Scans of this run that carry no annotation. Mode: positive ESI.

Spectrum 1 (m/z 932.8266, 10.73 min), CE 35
over 25% at m/z 95.0854 98.9713 102.0244 111.0881 111.8644 165.0916 234.2632 248.0874 267.0362 304.1067 309.9700 348.8455 393.0022 423.9862 486.3988 562.1470 664.6293.

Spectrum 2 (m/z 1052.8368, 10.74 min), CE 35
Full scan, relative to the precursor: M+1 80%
over 25% at m/z 133.0861 135.1173 179.1650 220.7479 220.8076 240.9307 265.2529 287.8453 299.0631 299.0919 313.2746 331.7695 374.9276 441.3405 578.5255 753.0654.

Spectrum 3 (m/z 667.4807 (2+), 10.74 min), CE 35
over 25% at m/z 173.4598.
5 to 25% at m/z 133.0489 133.0861 161.5530 177.1125 220.0872 275.4614 350.1775 912.2898 927.2057 1137.3640.
up to 5% at m/z 145.5450.

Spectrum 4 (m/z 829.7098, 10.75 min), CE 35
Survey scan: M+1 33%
over 25% at m/z 285.1125 565.4258 829.7093.
5 to 25% at m/z 92.0268 99.0619 105.8935 120.8551 121.1186 128.9906 134.0756 135.8661 151.0754 167.0911 203.8014 281.1176 283.1337 373.1751 465.1302 561.3051 563.4113 605.4561 801.6744.

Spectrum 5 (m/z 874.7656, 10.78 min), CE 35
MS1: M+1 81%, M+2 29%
over 25% at m/z 165.0914.
5 to 25% at m/z 429.3748 874.7692.

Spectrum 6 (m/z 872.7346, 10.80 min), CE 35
over 25% at m/z 165.0913 872.7378.
5 to 25% at m/z 94.9116 97.1341 103.9522 121.0879 125.0170 215.8124 355.2149 485.4196 532.7588 616.5014 720.4863 803.2789 809.7593 827.6043.

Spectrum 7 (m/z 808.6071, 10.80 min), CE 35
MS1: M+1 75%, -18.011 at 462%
over 25% at m/z 808.6082.
up to 5% at m/z 96.1149 98.9358 150.8657 151.1057 155.0541 165.0911 233.1097 308.1094 497.3645.

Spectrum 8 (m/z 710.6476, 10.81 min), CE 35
over 25% at m/z 89.0604 133.0871 264.2704 295.2285 383.3356 384.1493 440.2105 496.2758 497.2777 553.3372 609.4017 665.4673 692.6992.
5 to 25% at m/z 95.0860 143.1030 165.0924 304.9599 328.0847 363.9278 441.2144 443.2271 535.2338 608.4008.

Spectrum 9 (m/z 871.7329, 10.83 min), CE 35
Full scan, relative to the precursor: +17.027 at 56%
over 25% at m/z 165.0912 871.7382.
5 to 25% at m/z 95.0856 101.0975 104.9071 112.0465 116.8882 122.9592 146.1248 221.9266 332.0149 429.3736 443.3650 448.3362 484.4171 583.3950 615.4996 729.4907.

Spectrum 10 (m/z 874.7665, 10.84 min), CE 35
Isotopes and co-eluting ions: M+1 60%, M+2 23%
over 25% at m/z 165.0914.
5 to 25% at m/z 429.3741 874.7657.

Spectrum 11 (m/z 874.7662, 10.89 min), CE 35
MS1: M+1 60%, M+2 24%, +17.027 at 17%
over 25% at m/z 165.0913.
5 to 25% at m/z 429.3736 874.7639.

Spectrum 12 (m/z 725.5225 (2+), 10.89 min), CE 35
over 25% at m/z 133.0861 165.0910 173.4630.
5 to 25% at m/z 127.6066 131.0705 132.5740 134.0894 144.2245 164.0974 173.4535 174.2711 177.1122 221.1395 384.5145 407.7555 443.3168 453.1798 458.6939 466.1285 709.6111 1199.7603.

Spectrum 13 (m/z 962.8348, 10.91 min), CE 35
over 25% at m/z 99.0115 105.1339 109.1012 212.0174 254.2474 430.3051 451.4746 534.4914 652.1654 658.9147 672.3334 681.8417 720.1801 738.6485.

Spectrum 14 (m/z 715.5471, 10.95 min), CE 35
over 25% at m/z 93.0706 95.0863 107.0864 109.1019 149.1335 187.0768 225.0933 227.1087 251.1086.
5 to 25% at m/z 102.1306 123.1180 146.1552 147.1178 151.0762 183.0822 383.9679.

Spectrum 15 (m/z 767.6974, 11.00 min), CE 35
over 25% at m/z 91.0118 122.0376 192.9469 207.2588 211.8055 239.8732 262.1574 344.2043 427.3915 557.1717 569.8127 660.2327 749.7264 752.1923 767.6902.

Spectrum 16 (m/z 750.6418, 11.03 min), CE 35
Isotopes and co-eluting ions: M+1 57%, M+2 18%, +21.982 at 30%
over 25% at m/z 163.0393 219.1018 231.1748 323.2014 379.2652 435.3274 471.3852 483.4576 527.4473.
5 to 25% at m/z 85.1012 175.1120 239.0704 267.1386 295.1330 351.1962 371.3329 405.0805 407.2601 427.3958 463.3224 487.4527 549.1564 621.4901 677.5530 730.5333 731.6375 735.2968.
up to 5% at m/z 353.0198.

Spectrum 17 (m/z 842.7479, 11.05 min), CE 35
over 25% at m/z 95.0858 124.8365 143.1484 154.0219 165.8013 188.9438 374.3812 436.1400 478.2899 797.6503.

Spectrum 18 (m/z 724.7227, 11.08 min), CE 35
over 25% at m/z 83.0861 89.0604 101.0537 115.9216 122.8727 126.8397 165.0924 209.0794 279.7592 383.6650 450.7616 471.1495 471.7260 696.5046 706.7136 724.7308.

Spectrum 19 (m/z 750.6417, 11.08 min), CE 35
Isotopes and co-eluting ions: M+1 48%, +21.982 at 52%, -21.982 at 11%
over 25% at m/z 163.0393 231.1749 323.2014 379.2652 435.3276 471.3853 483.4583 527.4473.
5 to 25% at m/z 85.1013 153.8662 175.1122 219.1018 267.1394 324.7698 351.1981 371.3322 407.2598 415.3213 427.3958 463.3226 614.6609 709.3799 732.7260 750.6446.
up to 5% at m/z 95.0497 95.0856 103.0843.

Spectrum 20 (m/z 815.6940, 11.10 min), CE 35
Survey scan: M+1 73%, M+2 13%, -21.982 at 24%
over 25% at m/z 285.1128 549.3961 815.6953.
5 to 25% at m/z 205.0865 257.1176 270.0894 271.0971 283.0971 386.3260 536.3879.
up to 5% at m/z 137.0603 165.0914 167.0704 177.0917 191.1071 217.1233 378.8647 385.3245 413.3438 429.3373 446.2449 577.0564 580.7610 591.4420.

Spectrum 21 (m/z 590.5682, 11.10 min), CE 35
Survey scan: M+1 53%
over 25% at m/z 590.5677.
up to 5% at m/z 78.8812 87.0439 87.1211 142.1457 272.9491 281.9665 345.3154 473.8691.

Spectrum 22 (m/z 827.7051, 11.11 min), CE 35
over 25% at m/z 399.3390.
5 to 25% at m/z 160.0762 165.0916 827.7088.
up to 5% at m/z 240.2694.

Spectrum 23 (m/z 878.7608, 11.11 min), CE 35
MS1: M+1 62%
over 25% at m/z 285.1127 549.3950 815.6931.
5 to 25% at m/z 133.0862 137.0599 177.1127 271.0971 283.0976 284.1051 536.3870 598.5588 703.6411 843.6842.
up to 5% at m/z 95.0855 165.0913 168.0883 168.9748 177.0921 191.1071 255.1025 357.9458 414.8438 445.2373 591.5038 787.6962.

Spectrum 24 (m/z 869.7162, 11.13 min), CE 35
over 25% at m/z 178.9940 230.1798 234.0205 517.9583 869.7210.
5 to 25% at m/z 94.8939 96.9758.

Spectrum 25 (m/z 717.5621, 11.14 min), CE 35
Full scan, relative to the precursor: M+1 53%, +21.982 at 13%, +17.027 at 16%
over 25% at m/z 89.0605 93.0707 95.0863 107.0864 109.1020 121.1022 123.1178 133.0872 135.1180 137.1337 149.1338 163.1495 187.0771 225.0932 227.1089 251.1092 717.5674.
5 to 25% at m/z 103.0399 105.0703 119.0865 133.1019 147.1179 159.1182 171.0814 187.1495 201.1644 215.1804 582.6099.

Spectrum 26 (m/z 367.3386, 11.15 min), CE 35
over 25% at m/z 62.0540 81.0700 87.9365 87.9720 92.1138 95.0856 97.9344 120.8450 133.1015 145.1016 147.1169 153.9043 159.1167 210.7700 246.9789 367.3376.

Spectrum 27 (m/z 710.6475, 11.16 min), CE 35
over 25% at m/z 89.0603 133.0869 260.9695 264.2705 394.0547 440.2109 441.2138 496.2744 497.2780 552.3373 553.3374 609.3995 665.4674 678.6088.
5 to 25% at m/z 88.0766.

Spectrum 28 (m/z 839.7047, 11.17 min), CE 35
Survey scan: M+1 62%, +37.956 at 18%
over 25% at m/z 411.3385.
5 to 25% at m/z 160.0761 165.0914.

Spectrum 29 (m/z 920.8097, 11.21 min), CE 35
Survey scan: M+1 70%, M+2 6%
over 25% at m/z 165.0911 429.3741.
5 to 25% at m/z 601.5215 603.5367.
up to 5% at m/z 163.1117 205.1225 605.5532.

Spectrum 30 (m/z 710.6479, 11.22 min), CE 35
over 25% at m/z 89.0603 133.0869 367.3390 496.2745 497.2777 609.4043 665.4668 665.5580 692.7013.
5 to 25% at m/z 165.0928 441.2137 553.3389 622.5200 710.6416.

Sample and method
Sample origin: Homo sapiens
Mass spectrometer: Obitrap ID-X Tribrid
Material: tibial bone
Decomposition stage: Skeletonised
Clinical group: deceased body donor
Time: 219 days post-mortem
Method: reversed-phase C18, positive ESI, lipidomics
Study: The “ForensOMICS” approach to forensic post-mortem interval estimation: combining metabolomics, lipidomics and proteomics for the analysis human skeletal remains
